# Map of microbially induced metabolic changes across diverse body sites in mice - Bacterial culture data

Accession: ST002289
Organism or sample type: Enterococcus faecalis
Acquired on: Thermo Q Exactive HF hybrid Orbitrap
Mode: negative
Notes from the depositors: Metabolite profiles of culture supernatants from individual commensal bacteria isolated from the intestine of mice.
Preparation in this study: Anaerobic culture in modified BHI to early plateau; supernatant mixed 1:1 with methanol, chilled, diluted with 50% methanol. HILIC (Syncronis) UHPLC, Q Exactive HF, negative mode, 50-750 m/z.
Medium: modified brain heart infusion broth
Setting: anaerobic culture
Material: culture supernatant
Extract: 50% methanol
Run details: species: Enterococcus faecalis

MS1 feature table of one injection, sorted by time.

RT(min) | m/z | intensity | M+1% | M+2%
7.94 | 292.139 | 1.0e4 | - | -
7.94 | 421.207 | 1.0e4 | - | -
7.95 | 293.113 | 6.1e4 | - | -
7.95 | 226.801 | 3.4e4 | - | -
7.95 | 346.142 | 2.8e4 | - | -
7.95 | 343.197 | 1.9e4 | - | -
7.95 | 226.799 | 1.7e4 | - | -
7.95 | 228.798 | 1.4e4 | - | -
7.95 | 144.977 | 1.1e4 | - | -
7.97 | 224.802 | 1.0e5 | - | -
7.97 | 134.864 | 7.2e4 | - | -
7.97 | 270.145 | 5.8e4 | 12 | -
7.97 | 134.865 | 5.1e4 | - | -
7.97 | 136.862 | 3.3e4 | - | -
7.97 | 468.280 | 3.0e4 | 21 | -
7.97 | 260.103 | 2.5e4 | - | -
7.97 | 576.232 | 1.6e4 | - | -
7.97 | 98.906 | 1.4e4 | - | -
7.97 | 370.158 | 1.3e4 | - | -
7.97 | 644.338 | 1.2e4 | 29 | -
7.97 | 326.132 | 1.2e4 | - | -
7.98 | 251.102 | 1.0e5 | 11 | -
7.98 | 400.218 | 8.6e4 | 18 | -
7.98 | 687.417 | 4.9e4 | 34 | -
7.98 | 206.102 | 2.5e4 | - | -
7.98 | 544.242 | 1.6e4 | - | -
7.98 | 320.127 | 1.2e4 | - | -
7.98 | 319.090 | 1.1e4 | - | -
7.99 | 626.313 | 5.9e4 | - | -
7.99 | 314.171 | 4.8e4 | 13 | -
7.99 | 408.080 | 1.8e4 | - | -
7.99 | 212.114 | 1.6e4 | - | -
7.99 | 129.103 | 1.5e4 | - | -
7.99 | 303.166 | 1.3e4 | - | -
7.99 | 313.100 | 1.2e4 | - | -
7.99 | 349.171 | 1.1e4 | - | -
8.01 | 344.181 | 2.7e4 | - | -
8.01 | 322.139 | 1.3e4 | - | -
8.02 | 284.160 | 2.9e4 | - | -
8.02 | 314.132 | 2.5e4 | - | -
8.02 | 672.234 | 2.3e4 | 37 | -
8.02 | 349.098 | 1.1e4 | - | -
8.03 | 602.281 | 7.8e4 | 30 | 5
8.03 | 230.113 | 6.1e4 | - | -
8.03 | 343.197 | 6.0e4 | - | -
8.03 | 728.342 | 4.3e4 | 37 | -
8.03 | 357.213 | 3.5e4 | 21 | -
8.03 | 254.025 | 3.4e4 | - | -
8.03 | 158.043 | 3.1e4 | - | -
8.03 | 290.113 | 2.8e4 | - | -
8.03 | 358.158 | 2.3e4 | - | -
8.03 | 202.011 | 2.0e4 | - | -
8.03 | 225.048 | 1.9e4 | - | -
8.03 | 256.140 | 1.5e4 | - | -
8.03 | 322.012 | 1.3e4 | - | -
8.03 | 413.239 | 1.3e4 | 23 | -
8.03 | 672.333 | 1.0e4 | - | -
8.04 | 205.064 | 8.6e4 | - | -
8.04 | 330.165 | 8.4e4 | - | -
8.04 | 156.027 | 6.4e4 | - | -
8.04 | 385.207 | 5.9e4 | 18 | -
8.04 | 229.079 | 5.9e4 | - | -
8.04 | 327.116 | 5.5e4 | 12 | -
8.04 | 281.113 | 4.7e4 | - | -
8.04 | 193.072 | 4.5e4 | - | -
8.04 | 84.990 | 4.1e4 | - | -
8.04 | 630.296 | 4.0e4 | - | -
8.04 | 342.140 | 2.8e4 | - | -
8.04 | 315.166 | 2.7e4 | - | -
8.04 | 484.275 | 1.6e4 | 24 | -
8.04 | 286.077 | 1.5e4 | - | -
8.04 | 72.009 | 1.4e4 | - | -
8.04 | 142.981 | 1.4e4 | - | -
8.04 | 331.139 | 1.2e4 | - | -
8.04 | 522.291 | 1.1e4 | - | -
8.06 | 718.373 | 4.2e4 | 35 | -
8.06 | 271.090 | 3.8e4 | - | -
8.06 | 476.150 | 1.1e4 | - | -
8.07 | 285.105 | 1.1e5 | 11 | -
8.07 | 278.113 | 2.4e4 | - | -
8.07 | 292.129 | 2.3e4 | - | -
8.07 | 290.087 | 1.8e4 | 13 | -
8.07 | 265.093 | 1.8e4 | - | -
8.07 | 617.273 | 1.1e4 | 40 | -
8.08 | 235.075 | 7.3e4 | 10 | -
8.08 | 472.239 | 4.8e4 | - | -
8.08 | 262.085 | 2.4e4 | - | -
8.08 | 427.218 | 1.6e4 | - | -
8.08 | 508.236 | 1.2e4 | - | -
8.08 | 208.082 | 1.0e4 | - | -
8.09 | 250.093 | 8.3e4 | - | -
8.09 | 454.265 | 3.1e4 | 17 | -
8.09 | 439.218 | 3.1e4 | 22 | -
8.09 | 360.176 | 1.9e4 | - | -
8.09 | 253.079 | 1.5e4 | - | -
8.11 | 666.344 | 8.1e4 | 35 | -
8.11 | 369.212 | 4.6e4 | - | -
8.11 | 387.113 | 4.3e4 | - | -
8.11 | 301.150 | 2.7e4 | - | -
8.11 | 112.963 | 2.4e4 | - | -
8.11 | 241.079 | 2.1e4 | - | -
8.11 | 386.153 | 1.9e4 | - | -
8.11 | 302.134 | 1.3e4 | - | -
8.11 | 417.233 | 1.3e4 | - | -
8.12 | 264.109 | 8.4e4 | 12 | -
8.12 | 299.918 | 1.7e4 | - | -
8.12 | 349.160 | 1.6e4 | - | -
8.12 | 356.142 | 1.3e4 | - | -
8.12 | 473.223 | 1.3e4 | - | -
8.13 | 237.087 | 9.5e4 | 9 | -
8.13 | 174.076 | 4.6e4 | - | -
8.13 | 198.049 | 4.1e4 | - | -
8.13 | 359.192 | 2.7e4 | - | -
8.13 | 605.289 | 2.3e4 | - | -
8.14 | 360.187 | 4.9e4 | - | -
8.14 | 293.113 | 4.8e4 | - | -
8.14 | 505.195 | 3.5e4 | - | -
8.14 | 406.192 | 3.3e4 | 14 | -
8.14 | 435.198 | 2.8e4 | - | -
8.14 | 277.085 | 2.7e4 | - | -
8.14 | 326.132 | 2.3e4 | - | -
8.14 | 242.125 | 1.9e4 | - | -
8.14 | 416.213 | 1.5e4 | - | -
8.14 | 403.164 | 1.4e4 | - | -
8.14 | 704.357 | 1.4e4 | - | -
8.16 | 312.116 | 6.3e4 | 14 | -
8.16 | 346.160 | 5.5e4 | - | -
8.16 | 187.108 | 5.3e4 | - | -
8.16 | 373.171 | 3.8e4 | - | -
8.16 | 309.108 | 3.4e4 | - | -
8.16 | 191.049 | 1.3e4 | - | -
8.17 | 575.302 | 7.9e4 | - | -
8.17 | 343.197 | 2.1e4 | - | -
8.17 | 360.176 | 2.0e4 | - | -
8.17 | 364.147 | 1.6e4 | - | -
8.17 | 115.020 | 1.2e4 | - | -
8.17 | 342.127 | 1.0e4 | - | -
8.17 | 306.111 | 1.0e4 | - | -
8.17 | 300.191 | 1.0e4 | - | -
8.18 | 316.150 | 6.8e4 | 13 | -
8.18 | 329.181 | 6.1e4 | - | -
8.18 | 306.093 | 5.9e4 | - | -
8.18 | 348.122 | 2.3e4 | - | -
8.18 | 74.024 | 1.9e4 | - | -
8.18 | 421.181 | 1.6e4 | 20 | -
8.18 | 457.228 | 1.5e4 | - | -
8.19 | 172.022 | 4.5e4 | - | -
8.19 | 187.072 | 2.5e4 | - | -
8.19 | 341.107 | 2.0e4 | - | -
8.19 | 248.904 | 1.5e4 | - | -
8.19 | 398.203 | 1.1e4 | - | -
8.21 | 231.097 | 1.1e5 | - | -
8.21 | 113.035 | 1.1e5 | - | -
8.21 | 315.166 | 9.7e4 | 12 | -
8.21 | 114.019 | 5.5e4 | - | -
8.21 | 145.061 | 4.5e4 | - | -
8.21 | 146.923 | 4.1e4 | - | -
8.21 | 230.113 | 3.8e4 | - | -
8.21 | 355.197 | 3.8e4 | 18 | -
8.21 | 374.155 | 3.1e4 | - | -
8.21 | 575.336 | 2.6e4 | - | -
8.21 | 375.187 | 2.4e4 | 15 | -
8.21 | 273.108 | 1.4e4 | - | -
8.21 | 445.228 | 1.1e4 | - | -
8.21 | 372.137 | 1.0e4 | - | -
8.22 | 256.129 | 7.4e4 | - | -
8.22 | 241.079 | 7.0e4 | - | -
8.22 | 271.090 | 5.4e4 | - | -
8.22 | 560.237 | 2.1e4 | - | -
8.22 | 379.170 | 1.9e4 | - | -
8.22 | 494.221 | 1.4e4 | - | -
8.22 | 182.056 | 1.0e4 | - | -
8.23 | 412.218 | 1.0e5 | 20 | -
8.23 | 172.867 | 8.7e4 | - | -
8.23 | 180.899 | 7.6e4 | - | -
8.23 | 134.865 | 7.3e4 | - | -
8.23 | 136.909 | 4.9e4 | - | -
8.23 | 136.862 | 4.3e4 | - | -
8.23 | 258.915 | 3.7e4 | - | -
8.23 | 188.932 | 3.5e4 | - | -
8.23 | 302.134 | 3.4e4 | - | -
8.23 | 704.305 | 2.7e4 | 34 | -
8.23 | 182.896 | 2.6e4 | - | -
8.23 | 90.933 | 2.5e4 | - | -
8.23 | 144.943 | 2.0e4 | - | -
8.23 | 576.268 | 1.9e4 | - | -
8.23 | 435.186 | 1.8e4 | 19 | -
8.23 | 138.906 | 1.5e4 | - | -
8.23 | 145.941 | 1.2e4 | - | -
8.23 | 136.861 | 1.2e4 | - | -
8.23 | 174.864 | 1.2e4 | - | -
8.23 | 366.129 | 1.2e4 | - | -
8.23 | 389.202 | 1.0e4 | - | -
8.25 | 128.878 | 7.5e4 | - | -
8.25 | 102.948 | 7.0e4 | - | -
8.25 | 308.124 | 3.3e4 | - | -
8.25 | 158.846 | 2.3e4 | - | -
8.25 | 336.857 | 2.3e4 | - | -
8.25 | 181.071 | 2.2e4 | - | -
8.25 | 189.931 | 1.9e4 | - | -
